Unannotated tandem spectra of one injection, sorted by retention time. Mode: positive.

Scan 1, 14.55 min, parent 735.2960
mass/charge = 733.4492; 716.6193; 716.3649; 715.5256; 715.3345; 664.3350; 663.5845; 654.3995; 654.2101; 634.5839; 632.3680; 628.4000; 593.4598; 591.2419; 563.4058; 548.2416; 526.8014; 520.1454; 519.2078; 502.2225; 501.3654; 495.1158; 483.0834; 469.1124; 457.9276; 457.0529; 455.3510; 455.0530; 437.1469; 421.3924; 386.1477; 314.8965; 281.0836; 247.0217
INTENSITY = 999; 98; 52; 53; 52; 41; 80; 29; 32; 55; 109; 42; 64; 93; 183; 111; 37; 149; 28; 280; 43; 49; 109; 156; 62; 52; 22; 170; 87; 43; 71; 82; 38; 68

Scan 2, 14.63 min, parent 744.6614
mass/charge = 665.4030; 664.8610; 664.3544; 663.3759; 608.3354; 607.3134; 551.1628
INTENSITY = 78; 28; 450; 999; 58; 130; 38

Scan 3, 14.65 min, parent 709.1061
mass/charge = 665.4151; 664.3235; 663.4204; 609.3480; 608.3741; 607.3801; 552.2812; 551.3242
INTENSITY = 63; 436; 999; 48; 170; 311; 20; 26

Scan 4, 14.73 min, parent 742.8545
mass/charge = 665.3262; 664.3531; 663.3906; 608.3191; 607.3104
INTENSITY = 45; 413; 999; 68; 116

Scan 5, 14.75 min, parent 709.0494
mass/charge = 665.3388; 664.3427; 663.4173; 609.2837; 608.3476; 607.3537
INTENSITY = 69; 414; 999; 58; 150; 269

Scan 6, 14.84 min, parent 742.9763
mass/charge = 665.3665; 664.3170; 663.3829; 608.2995; 607.2900
INTENSITY = 27; 332; 999; 77; 140

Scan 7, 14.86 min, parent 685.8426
mass/charge = 669.0268; 668.5807; 667.7859; 667.3680; 666.4600; 651.4748; 650.5530; 649.5135; 639.4285; 629.5215; 623.5846; 621.3025; 619.6506; 616.3376; 607.2108; 603.3746; 602.9313; 597.4591; 587.4602; 571.6461; 544.3031; 541.2097; 533.4906; 515.3994; 488.0844; 486.8965; 483.0526; 463.4585; 428.1656; 407.0309; 403.9596; 403.0771; 369.9905; 318.1169; 298.8971; 282.0841
INTENSITY = 175; 529; 248; 629; 999; 229; 134; 212; 154; 67; 127; 74; 89; 83; 109; 63; 87; 149; 271; 63; 104; 117; 117; 127; 75; 96; 73; 94; 129; 446; 85; 110; 120; 108; 142; 69

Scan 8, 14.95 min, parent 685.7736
mass/charge = 669.3649; 668.8443; 668.4602; 667.8339; 666.6763; 666.5029; 666.2787; 648.5116; 639.3337; 629.4579; 617.3640; 616.4966; 613.3859; 608.3674; 605.4588; 603.1208; 599.0179; 528.2192; 519.1779; 509.2094; 503.1738; 487.1155; 458.9899; 444.3033; 429.0223; 406.9105; 405.1456; 402.9592; 398.0547; 322.9592; 319.0529; 310.0512; 274.9869; 271.9906; 251.1468
INTENSITY = 239; 224; 854; 86; 537; 911; 333; 142; 210; 116; 143; 999; 24; 99; 260; 180; 38; 514; 445; 501; 51; 537; 69; 173; 344; 316; 112; 259; 98; 160; 273; 122; 44; 427; 288

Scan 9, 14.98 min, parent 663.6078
mass/charge = 608.3125; 607.2718; 606.7098; 553.2057; 552.1774; 551.7715; 551.1863; 550.5329; 496.1813; 496.0575; 495.0604
INTENSITY = 225; 999; 22; 37; 288; 23; 690; 23; 29; 75; 163

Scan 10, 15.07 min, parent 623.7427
mass/charge = 607.4603; 606.3651; 605.4945; 604.5533; 562.4542; 551.2390; 547.3969; 543.0225; 542.4905; 542.0143; 539.4270; 523.0840; 513.1331; 512.4594; 510.2408; 479.0841; 469.0532; 443.0175; 425.1636; 412.1784; 409.1466; 397.3091; 397.0532; 395.1779; 387.1107; 384.0844; 383.1154; 381.1731; 380.1471; 369.0532; 368.3347; 367.1555; 346.8948; 341.0533; 312.9596; 311.1779
INTENSITY = 101; 321; 813; 600; 99; 188; 297; 124; 443; 106; 148; 567; 197; 618; 398; 265; 455; 47; 736; 719; 289; 565; 550; 431; 81; 493; 284; 749; 388; 999; 195; 677; 192; 472; 228; 281

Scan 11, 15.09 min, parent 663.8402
mass/charge = 646.3378; 609.1870; 608.2993; 607.2872; 606.8392; 604.3032; 582.2705; 581.1791; 553.2346; 552.1989; 551.2845; 551.1442; 497.2385; 496.1546; 495.0898; 435.9917; 425.0218; 424.1155
INTENSITY = 28; 41; 346; 999; 20; 30; 32; 25; 111; 297; 97; 511; 35; 86; 233; 23; 21; 25

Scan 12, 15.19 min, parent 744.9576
mass/charge = 741.5632; 667.2821; 666.4271; 665.3625; 664.3477; 663.3902; 608.2581; 607.3176
INTENSITY = 27; 26; 21; 135; 486; 999; 63; 145

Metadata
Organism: Fungi
MS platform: amaZon X
Preparation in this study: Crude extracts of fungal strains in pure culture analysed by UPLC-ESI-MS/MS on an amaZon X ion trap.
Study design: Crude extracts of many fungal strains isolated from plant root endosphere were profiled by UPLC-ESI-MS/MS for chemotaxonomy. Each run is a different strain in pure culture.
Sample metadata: setting: root endosphere isolate; method: UPLC-ESI-MS/MS, amaZon X; material: crude extract of pure fungal culture
Data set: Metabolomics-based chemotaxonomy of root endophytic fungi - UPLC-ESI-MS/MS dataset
